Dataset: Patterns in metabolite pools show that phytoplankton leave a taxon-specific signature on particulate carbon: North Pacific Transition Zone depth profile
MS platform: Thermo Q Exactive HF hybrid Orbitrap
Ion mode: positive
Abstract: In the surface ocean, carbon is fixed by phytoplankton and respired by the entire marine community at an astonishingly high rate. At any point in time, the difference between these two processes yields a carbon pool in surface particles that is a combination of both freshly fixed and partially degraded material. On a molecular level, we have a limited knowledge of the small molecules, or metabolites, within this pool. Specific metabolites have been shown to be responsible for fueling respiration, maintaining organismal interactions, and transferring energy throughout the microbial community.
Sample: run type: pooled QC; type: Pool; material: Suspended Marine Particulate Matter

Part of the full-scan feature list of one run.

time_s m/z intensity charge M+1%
925 400.244 1.3e5 - -
925 299.981 1.0e5 - -
925 165.008 4.8e4 - -
925 188.128 3.3e4 - -
927 99.056 2.7e5 - -
927 170.582 5.5e4 - -
927 138.091 3.3e4 - -
927 186.961 3.1e4 - -
928 97.065 3.1e4 - -
929 179.054 2.7e5 - -
929 122.097 3.1e4 - -
933 141.006 1.5e5 - -
933 155.107 3.2e4 - -
933 414.989 3.1e4 - -
933 189.160 2.7e5 1 10
933 157.170 9.1e4 - -
933 222.149 3.0e4 - -
938 227.478 3.7e4 - -
940 183.098 1.0e5 - -
940 168.113 3.4e4 - -
940 114.055 3.0e4 - -
941 183.034 1.0e5 - -
941 143.004 6.4e4 - -
942 138.027 1.7e5 - -
942 167.061 5.4e4 - -
942 247.167 4.3e4 - -
942 74.072 3.8e4 - -
942 76.076 3.4e4 - -
942 127.062 3.1e4 - -
943 172.133 5.0e4 - -
943 186.028 4.7e4 - -
944 115.060 4.7e4 - -
945 142.048 3.1e4 - -
946 139.028 3.4e4 - -
947 165.102 3.3e4 - -
947 185.031 3.1e4 - -
953 165.064 1.4e5 - -
953 401.248 3.5e4 - -
954 166.082 3.9e4 - -
954 236.052 3.2e4 - -
954 153.091 3.0e4 - -
954 140.025 3.4e4 - -
955 183.073 4.4e4 - -
956 124.004 3.0e4 - -
957 195.025 8.1e4 - -
957 122.097 3.5e4 - -
957 145.097 3.2e4 - -
957 181.108 3.0e4 - -
958 470.882 3.2e4 - -
958 130.123 3.2e4 - -
960 213.094 3.5e4 - -
961 274.274 3.3e4 - -
963 207.018 3.9e4 - -
964 172.152 3.1e4 - -
964 134.118 3.1e4 - -
965 166.086 3.1e4 - -
966 115.060 4.1e4 - -
968 153.102 3.0e4 - -
969 147.113 3.0e4 - -
970 185.129 3.7e4 - -
972 95.048 3.4e4 - -
972 128.107 3.1e4 - -
973 180.054 3.6e4 - -
973 227.480 3.2e4 - -
974 167.154 3.6e4 - -
975 223.096 3.5e4 - -
975 178.986 3.0e4 - -
976 279.168 4.5e4 - -
976 137.984 3.0e4 - -
977 167.123 1.5e5 - -
983 357.250 3.8e4 - -
984 84.064 2.5e5 - -
984 115.059 6.0e4 - -
984 308.091 3.6e4 - -
984 521.898 3.3e4 - -
986 126.077 4.1e4 - -
986 328.995 3.2e4 - -
986 294.975 3.1e4 - -
987 183.036 4.3e4 - -
987 213.094 4.2e4 - -
987 195.088 3.4e4 - -
987 95.049 3.2e4 - -
988 195.025 3.1e4 - -
989 140.015 3.4e4 - -
990 468.904 6.4e4 1 50
996 450.948 3.4e4 - -
996 243.978 3.2e4 - -
996 88.051 3.1e4 - -
996 307.679 3.3e4 - -
996 163.525 3.2e4 - -
998 470.902 4.3e4 - -
999 84.064 2.3e5 - -
1007 275.091 1.0e5 - -
1008 473.964 8.6e4 - -
1008 279.019 3.2e4 - -
1009 181.052 4.3e4 - -
1010 282.969 6.1e4 - -
1010 256.263 3.1e4 - -
1011 313.143 5.0e4 - -
1011 279.159 4.4e4 - -
